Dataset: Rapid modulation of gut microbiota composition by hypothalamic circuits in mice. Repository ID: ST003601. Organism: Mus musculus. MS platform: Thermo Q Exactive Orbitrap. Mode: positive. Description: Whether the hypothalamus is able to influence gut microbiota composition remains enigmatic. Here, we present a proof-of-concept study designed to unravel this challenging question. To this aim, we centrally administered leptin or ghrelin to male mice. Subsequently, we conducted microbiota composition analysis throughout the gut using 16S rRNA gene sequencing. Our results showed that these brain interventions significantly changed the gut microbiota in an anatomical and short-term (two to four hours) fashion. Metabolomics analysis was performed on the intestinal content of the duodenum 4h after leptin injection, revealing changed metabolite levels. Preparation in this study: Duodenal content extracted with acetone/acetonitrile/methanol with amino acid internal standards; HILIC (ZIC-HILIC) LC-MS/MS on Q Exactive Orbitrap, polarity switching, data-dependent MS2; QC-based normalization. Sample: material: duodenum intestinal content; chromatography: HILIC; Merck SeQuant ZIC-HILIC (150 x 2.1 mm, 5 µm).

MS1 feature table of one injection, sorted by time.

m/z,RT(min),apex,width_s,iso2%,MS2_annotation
143.118,9.20,2.2e6,16,-,
141.113,9.20,2.0e6,13,-,C6H13N4+
114.091,9.20,2.0e6,29,-,C6H12NO+
132.102,9.26,3.2e7,61,-,C6H14NO2+
137.071,9.26,1.1e7,10,-,1-Methylnicotinamide; C7H9N2O [M]+
141.066,9.26,3.7e6,13,-,
162.112,9.31,4.2e8,10,-,C7H16NO3+
198.097,9.31,1.1e7,13,-,
261.144,9.31,2.5e6,19,-,C11H21N2O5+
244.093,9.36,7.5e6,10,-,
112.051,9.36,4.1e6,13,-,
146.092,9.47,6.8e7,13,-,4-guanidinobutanoic acid; C5H11N3O2 [M+H]+
95.060,9.47,7.9e6,32,-,C5H7N2+
375.224,9.47,7.7e6,13,-,
76.076,9.47,7.4e6,13,-,
377.185,9.47,4.5e6,10,-,C15H29N4O5S+
434.206,9.47,2.7e6,13,-,C17H32N5O6S+
90.091,9.47,2.6e6,19,-,
223.108,9.53,8.0e6,13,-,
233.149,9.53,4.4e6,23,-,
114.066,9.53,3.4e6,74,-,
456.281,9.53,3.1e6,13,-,C21H38N5O6+
148.097,9.53,2.1e6,10,-,C6H14NO3+
101.060,9.58,1.0e7,13,-,C5H9O2+
104.107,9.58,5.6e6,19,-,C5H14NO+
100.076,9.58,4.8e6,16,-,
118.090,9.58,3.6e6,10,-,
118.081,9.58,1.9e6,13,-,
118.086,9.64,7.4e8,13,-,
177.102,9.64,7.2e7,13,-,
124.100,9.64,7.1e7,13,-,
160.076,9.64,4.9e7,13,-,
119.090,9.64,4.2e7,13,-,
130.086,9.64,3.6e6,16,-,C6H12NO2+
123.097,9.64,3.0e6,13,-,
500.308,9.64,2.2e6,13,-,C23H42N5O7+
73.084,9.64,1.8e6,13,-,
81.045,9.69,1.9e7,55,-,
345.213,9.69,8.4e6,13,-,
141.113,9.69,5.6e6,29,-,
359.228,9.69,3.9e6,13,-,C16H31N4O5+
90.091,9.69,2.5e6,16,-,
316.186,9.69,2.0e6,13,-,
260.160,9.74,9.7e6,13,1,C11H22N3O4+
246.145,9.74,4.9e6,10,-,C10H20N3O4+
219.134,9.80,1.3e7,19,-,C9H19N2O4+
253.118,9.80,3.3e6,13,-,
221.095,9.80,2.7e6,23,-,C8H17N2O3S+
203.139,9.80,2.1e6,13,-,
280.129,9.80,2.0e6,13,-,C13H18N3O4+
189.123,9.85,2.0e7,13,-,C8H17N2O3+
157.097,9.85,6.1e6,13,-,C7H13N2O2+
120.102,9.85,4.6e6,10,-,
158.118,9.85,3.1e6,13,-,
261.144,9.85,2.4e6,13,-,
290.171,9.85,2.3e6,16,-,C12H24N3O5+
294.145,9.85,2.0e6,13,-,
182.081,9.91,3.4e8,13,-,Tyrosine; C9H11NO3 [M+H]+
83.060,9.91,8.0e7,35,-,
136.076,9.91,3.0e7,13,-,C8H10NO+
165.055,9.91,2.6e7,13,-,C9H9O3+
192.108,9.91,2.3e7,13,-,
162.112,9.91,1.6e7,13,-,C7H16NO3+
131.082,9.91,1.2e7,13,-,C5H11N2O2+
123.044,9.91,1.1e7,13,-,
324.155,9.91,3.2e6,13,-,C15H22N3O5+
118.090,10.01,3.2e7,13,32,
118.089,10.01,2.5e7,16,38,
118.091,10.01,2.4e7,13,-,
118.053,10.01,4.7e6,13,-,
230.186,10.01,2.5e6,13,-,
119.089,10.06,1.4e8,13,-,
235.165,10.06,1.3e8,13,-,
138.055,10.06,4.1e7,13,-,
118.083,10.06,1.9e7,13,-,
118.121,10.06,6.7e6,13,-,
118.051,10.06,3.6e6,13,-,
139.119,10.06,3.5e6,71,-,
118.079,10.06,3.3e6,16,-,
140.068,10.06,2.7e6,13,-,
118.095,10.06,2.7e6,13,-,
118.081,10.12,1.0e7,16,-,
118.052,10.12,3.9e6,25,-,
90.091,10.12,2.4e6,19,-,
118.119,10.12,2.2e6,22,-,
81.045,10.17,1.7e7,22,-,
70.065,10.17,9.2e6,16,-,
121.081,10.17,3.8e6,9,-,
116.071,10.22,3.0e8,13,1,C5H10NO2+
122.084,10.22,1.1e8,13,-,
104.070,10.22,5.8e6,13,-,
115.087,10.27,3.5e6,13,-,C5H11N2O+
246.145,10.27,2.0e6,16,-,C10H20N3O4+
83.060,10.33,8.9e7,13,-,
104.071,10.33,8.3e7,10,-,
81.045,10.33,2.3e7,22,-,
95.060,10.33,9.8e6,28,-,C5H7N2+
87.044,10.33,6.9e6,10,-,
139.119,10.33,5.6e6,13,-,
114.066,10.33,3.7e6,10,-,
141.113,10.38,3.9e6,19,3,
132.102,10.43,1.5e8,51,-,C6H14NO2+
83.060,10.43,8.1e7,13,-,
166.086,10.43,1.9e7,19,-,Phenylalanine; C9H11NO2 [M+H]+
162.118,10.43,6.3e6,16,-,
175.108,10.43,5.8e6,13,-,Gly-Val; C7H14N2O3 [M+H]+
86.096,10.43,4.8e6,48,-,C5H12N+
120.081,10.43,3.9e6,29,-,
255.097,10.43,2.1e6,10,-,Nicotinamide riboside; C11H15N2O5 [M]+
200.164,10.43,2.1e6,22,-,C11H22NO2+
162.113,10.49,8.4e8,16,1,C7H16NO3+
368.094,10.49,6.9e6,10,-,
311.073,10.49,3.8e6,13,-,
163.110,10.49,3.1e6,16,-,
127.123,10.54,1.3e7,13,-,C7H15N2+
125.938,10.59,2.5e7,13,-,
86.909,10.59,1.1e7,10,-,
219.134,10.59,2.2e6,13,-,
200.068,10.65,1.1e7,16,7,
62.060,10.65,1.9e6,10,-,
79.990,10.70,2.3e8,13,10,
122.925,10.76,5.6e7,16,15,
62.060,10.76,2.4e7,10,-,
206.886,10.76,2.0e7,13,22,
290.847,10.76,1.1e7,13,29,
104.107,10.76,1.1e7,13,-,C5H14NO [M]+
374.808,10.76,2.9e6,13,-,
79.990,10.81,2.3e8,13,10,
187.108,10.81,2.3e6,16,-,C8H15N2O3+
163.978,10.91,2.1e7,10,-,
111.044,10.91,4.6e6,16,-,
180.087,10.91,3.3e6,26,-,
126.022,10.97,3.7e8,13,5,
83.060,10.97,7.7e7,22,-,
143.049,10.97,6.3e7,13,-,
167.048,10.97,1.6e7,13,-,C4H11N2O3S+
128.071,10.97,2.7e6,29,-,
310.176,10.97,2.5e6,16,-,
148.004,10.97,2.2e6,10,-,
166.086,11.02,3.8e7,35,-,Phenylalanine; C9H11NO2 [M+H]+
150.058,11.02,1.4e7,35,-,Methionine; C5H11NO2S [M+H]+
139.119,11.02,1.1e7,19,-,
95.060,11.02,8.0e6,54,-,C5H7N2+
146.081,11.02,7.9e6,22,-,C6H12NO3+
111.044,11.02,7.0e6,10,-,
120.081,11.02,6.3e6,29,-,
90.055,11.02,5.9e6,16,-,
130.086,11.02,5.1e6,16,-,C6H12NO2+
162.076,11.02,4.8e6,26,-,C6H12NO4+
148.097,11.02,4.5e6,16,-,C6H14NO3+
141.066,11.02,3.8e6,10,-,
90.091,11.02,3.4e6,67,-,
151.061,11.02,3.4e6,105,-,C6H7N4O+
74.060,11.02,3.4e6,16,-,
156.072,11.02,3.1e6,29,-,
122.096,11.02,2.5e6,16,-,
176.113,11.02,2.4e6,29,-,
141.113,11.02,2.3e6,26,-,
189.123,11.02,2.2e6,16,-,
138.091,11.02,2.1e6,16,-,
164.092,11.02,1.9e6,19,-,
229.155,11.08,8.1e6,19,-,C11H21N2O3+
132.066,11.08,3.6e6,13,-,
215.139,11.08,2.9e6,13,-,C10H19N2O3+
120.066,11.13,6.2e7,13,-,
217.129,11.13,1.5e7,13,-,
94.062,11.13,9.0e6,10,-,
125.076,11.13,8.9e6,13,-,
217.118,11.13,2.8e6,10,-,C9H17N2O4+
260.160,11.13,2.5e6,10,-,C11H22N3O4+
102.055,11.13,2.2e6,13,-,
90.055,11.18,3.9e8,16,-,
132.070,11.24,2.1e6,13,-,
132.077,11.29,1.5e9,13,-,
263.146,11.29,1.1e8,13,-,C8H19N6O4+
133.080,11.29,6.7e7,13,-,
133.074,11.29,1.8e7,13,-,
94.062,11.29,8.1e6,16,-,
154.059,11.29,5.3e6,16,-,
131.082,11.29,4.6e6,16,-,
118.086,11.34,4.4e7,35,-,
74.060,11.34,1.5e7,16,-,
111.044,11.34,1.1e7,13,-,
62.060,11.34,7.8e6,13,-,
126.055,11.34,7.7e6,13,-,C6H8NO2+
122.084,11.34,6.2e6,67,-,
84.064,11.34,3.2e6,13,-,
247.057,11.34,2.9e6,13,-,
241.154,11.34,2.7e6,32,-,C12H21N2O3+
112.076,11.34,2.3e6,13,-,C6H10NO+
90.058,11.34,2.1e6,13,-,
81.045,11.39,2.1e7,35,-,
161.092,11.39,1.2e7,10,-,C6H13N2O3+
95.060,11.39,7.3e6,61,-,C5H7N2+
64.016,11.39,4.3e6,26,-,
189.123,11.39,3.9e6,13,-,
79.990,11.39,2.9e6,10,-,
144.102,11.39,2.1e6,13,-,C7H14NO2+
205.118,11.39,1.9e6,19,-,
110.027,11.45,1.8e7,10,-,
105.042,11.45,8.0e6,13,-,C4H6N2Na+
133.105,11.45,3.4e6,16,-,
74.060,11.45,3.2e6,16,-,
265.112,11.50,1.2e7,13,-,Thiamine; C12H17N4OS [M]+
148.060,11.50,1.1e7,13,-,
64.016,11.55,2.0e8,16,-,
158.964,11.55,8.9e7,22,1,
226.951,11.55,8.2e7,19,-,
83.060,11.55,5.3e7,13,-,
132.003,11.55,3.2e7,22,-,
294.939,11.55,3.0e7,16,-,
362.926,11.55,2.0e7,16,2,
192.024,11.55,7.2e6,10,-,
106.046,11.55,6.7e6,22,-,
65.019,11.55,5.3e6,13,-,
566.889,11.55,5.2e6,16,3,
134.019,11.55,4.6e6,16,-,
634.876,11.55,3.3e6,16,-,
94.062,11.55,2.9e6,10,-,
172.980,11.55,2.6e6,19,-,
702.863,11.55,2.1e6,16,-,
240.967,11.55,1.9e6,19,-,
90.977,11.61,9.5e7,19,-,
308.091,11.61,4.4e6,13,-,
330.073,11.61,4.0e6,10,-,
352.055,11.61,3.4e6,10,-,
374.037,11.61,2.9e6,10,-,
90.055,11.66,7.2e7,32,-,
64.016,11.71,1.4e8,16,-,
81.045,11.71,1.6e7,13,-,
162.076,11.71,5.3e6,35,-,C6H12NO4+
74.060,11.71,4.9e6,16,-,
433.093,11.71,4.6e6,13,-,
104.071,11.71,4.2e6,26,-,
138.091,11.71,2.6e6,45,-,C8H12NO+
83.060,11.77,5.3e7,35,-,
191.040,11.82,1.0e7,13,-,
259.028,11.82,3.2e6,10,-,
147.076,11.87,2.4e7,13,-,
120.003,11.87,6.1e6,10,-,
130.050,11.87,4.8e6,13,-,
104.071,11.93,4.1e6,55,-,C4H10NO2+
79.043,11.93,2.6e6,16,-,
136.048,11.93,1.8e6,61,-,
76.039,11.98,5.2e7,16,1,
81.045,11.98,1.7e7,16,-,C4H5N2+
133.061,12.03,2.6e7,13,-,
106.050,12.03,2.1e7,13,-,
110.057,12.03,2.6e6,10,-,
134.045,12.09,5.0e6,13,-,C4H7NO4 [M+H]+
130.086,12.09,3.9e6,48,-,C6H12NO2+
132.077,12.09,3.3e6,45,-,
568.291,12.20,1.9e6,13,25,
83.060,12.30,6.0e7,23,-,
361.183,12.30,5.6e6,13,2,C13H25N6O6+
90.091,12.30,3.1e6,126,-,
81.045,12.36,1.9e7,13,-,
90.055,12.41,3.7e7,26,-,
64.016,12.41,5.2e6,39,-,
124.100,12.41,2.3e6,52,-,
81.045,12.47,1.4e7,13,-,C4H5N2+
177.087,12.52,3.8e6,13,-,
114.066,12.57,5.1e7,78,-,
176.103,12.57,2.4e7,13,1,Citrulline; C6H13N3O3 [M+H]+
95.060,12.57,7.1e6,23,-,C5H7N2+
159.076,12.57,4.7e6,13,-,C6H11N2O3+
198.085,12.57,2.4e6,13,-,
166.086,12.63,1.4e7,29,-,Phenylalanine; C9H11NO2 [M+H]+
90.055,12.68,5.8e7,23,-,
132.102,12.68,5.3e7,16,-,
216.063,12.74,2.9e7,13,-,
453.282,12.74,4.5e6,10,-,C21H37N6O5+
242.115,12.74,2.8e6,13,-,
83.060,12.79,6.2e7,39,-,
522.203,12.90,1.9e6,13,-,
303.145,12.95,7.3e6,13,-,
122.084,12.95,2.3e6,61,-,
132.102,13.01,2.0e7,35,-,
81.045,13.01,1.8e7,42,-,C4H5N2+
146.081,13.01,2.8e6,80,-,C6H12NO3+
150.058,13.22,3.3e6,51,-,Methionine; C5H11NO2S [M+H]+
151.061,13.22,2.7e6,55,-,C6H7N4O+
269.161,13.28,2.0e7,13,-,
115.070,13.33,2.5e6,94,-,
90.055,13.44,2.1e7,22,-,
280.092,13.44,1.4e7,16,1,
95.060,13.44,6.9e6,45,-,C5H7N2+
258.122,13.44,2.2e6,16,-,
258.110,13.49,6.3e8,13,1,
83.060,13.49,9.0e7,35,-,
515.213,13.49,3.6e7,13,3,C16H41N2O12P2+
537.195,13.49,4.8e6,13,-,C16H40N2NaO12P2+
84.064,13.49,4.1e6,222,-,
296.065,13.49,2.2e6,16,-,C8H20NO6P [M+K]+
259.108,13.49,1.9e6,13,-,
81.045,13.65,1.7e7,32,-,
120.066,13.65,2.3e6,93,-,
104.071,13.65,2.0e6,71,-,C4H10NO2+
269.161,13.70,2.8e6,16,-,
83.060,13.81,5.4e7,29,-,
116.071,13.86,4.1e6,32,-,
74.060,13.86,2.5e6,131,-,
150.058,13.86,2.2e6,19,-,Methionine; C5H11NO2S [M+H]+
100.076,13.92,1.9e6,26,-,
81.045,14.08,1.7e7,48,-,C4H5N2+
132.102,14.08,1.2e7,16,-,
95.060,14.08,6.4e6,39,-,C5H7N2+
64.016,14.08,2.4e6,96,-,
105.042,14.08,1.9e6,64,-,C4H6N2Na+
100.076,14.08,1.9e6,29,-,
359.265,14.08,1.8e6,13,-,
83.060,14.29,4.3e7,10,-,
90.055,14.29,2.0e7,64,-,
132.102,14.29,1.7e7,32,-,
118.086,14.29,7.7e6,51,-,
114.066,14.35,5.6e7,286,-,C4H8N3O+
151.061,14.40,2.8e6,35,-,C6H7N4O+
150.058,14.40,2.0e6,55,-,Methionine; C5H11NO2S [M+H]+
287.117,14.45,2.9e6,13,-,C11H19N4O3S+
83.060,14.61,7.3e7,42,-,
367.139,14.61,2.5e7,16,2,
95.060,14.61,6.0e6,13,-,
184.073,14.67,2.0e8,19,1,C5H15NO4P+
206.055,14.67,4.7e6,19,-,
428.286,14.77,3.0e6,13,-,C20H38N5O5+
95.060,14.83,5.9e6,13,-,C5H7N2+
198.124,14.83,3.2e6,13,-,
90.055,14.88,9.3e6,45,-,
255.145,14.88,6.4e6,13,-,
322.187,14.88,2.2e6,16,-,
83.060,14.93,6.5e7,29,-,
203.150,14.93,5.3e6,13,-,C8H19N4O2+
81.045,15.15,1.5e7,22,-,
95.060,15.15,5.7e6,29,-,C5H7N2+
115.070,15.15,2.6e6,215,-,
90.055,15.47,5.7e6,13,-,
292.202,15.52,5.7e6,13,-,C16H26N3O2+
260.197,15.52,4.9e6,16,-,C12H26N3O3+
288.203,15.58,6.0e6,19,1,C12H26N5O3+
95.060,15.79,5.6e6,29,-,C5H7N2+
255.145,15.79,2.4e6,13,-,
83.060,15.90,4.1e7,13,-,
170.092,15.95,2.5e6,16,-,
83.060,16.01,5.6e7,39,-,
81.045,16.01,1.4e7,16,-,
260.197,16.01,4.8e6,13,-,C12H26N3O3+
64.016,16.01,2.2e6,58,-,
259.086,16.06,1.9e6,13,-,C9H15N4O3S+
156.077,16.11,8.5e7,16,-,histidine; C6H9N3O2 [M+H]+
81.045,16.11,1.5e7,19,-,
110.071,16.11,2.9e6,16,-,C5H8N3+
165.088,16.17,2.1e7,13,-,
132.102,16.38,3.0e7,13,-,
90.055,16.38,1.8e7,23,-,
118.086,16.38,1.0e7,67,-,
166.086,16.38,9.5e6,26,-,Phenylalanine; C9H11NO2 [M+H]+
116.071,16.38,5.5e6,64,-,
150.058,16.38,3.4e6,26,-,Methionine; C5H11NO2S [M+H]+
111.055,16.38,2.8e6,13,-,
139.119,16.38,2.7e6,13,-,
76.039,16.38,2.5e6,84,-,
146.081,16.38,2.0e6,45,-,C6H12NO3+
175.119,16.49,1.3e8,13,-,Arginine; C6H14N4O2 [M+H]+
185.127,16.49,4.8e6,13,-,
349.230,16.49,2.5e6,13,-,C12H29N8O4+
83.060,16.54,5.9e7,16,-,
90.055,16.54,8.0e6,16,-,
90.055,16.65,1.1e7,13,-,
64.016,16.65,2.4e6,51,-,
274.187,16.65,2.2e6,19,-,C11H24N5O3+
227.114,16.75,7.2e6,13,-,C9H15N4O3+
100.076,16.75,1.9e6,51,-,
147.113,16.92,1.3e8,13,-,
130.086,16.92,1.8e7,13,-,C6H12NO2+
148.116,16.92,8.3e6,13,-,
179.128,16.92,7.5e6,16,-,
155.127,16.92,6.5e6,13,-,
90.091,16.92,4.0e6,71,-,
83.060,16.97,5.2e7,23,-,
74.060,16.97,6.5e6,13,-,
232.165,16.97,3.5e6,13,-,C10H22N3O3+
357.249,16.97,3.4e6,16,-,
128.071,16.97,2.7e6,45,-,C6H10NO2+
84.081,16.97,2.5e6,22,-,C5H10N+
104.071,16.97,2.4e6,32,-,C4H10NO2+
81.045,17.08,1.3e7,13,-,C4H5N2+
246.181,17.08,2.0e6,19,-,C11H24N3O3+
90.055,17.13,1.4e7,35,-,
81.045,17.18,1.4e7,23,-,C4H5N2+
133.097,17.29,7.7e6,16,-,
81.045,17.35,1.3e7,55,-,C4H5N2+
189.160,17.35,6.1e6,13,-,Nepsilon;nepsilon;nepsilon-trimethyllysine; C9H20N2O2 [M+H]+
83.060,17.67,3.3e7,13,-,
213.098,17.72,2.4e6,13,1,
246.156,17.93,3.5e6,13,-,C9H20N5O3+
64.016,17.93,2.4e6,106,-,
132.102,17.99,2.5e7,16,-,C6H14NO2+
90.055,17.99,2.1e7,16,-,
116.071,17.99,4.8e6,29,-,
90.091,17.99,3.8e6,64,-,
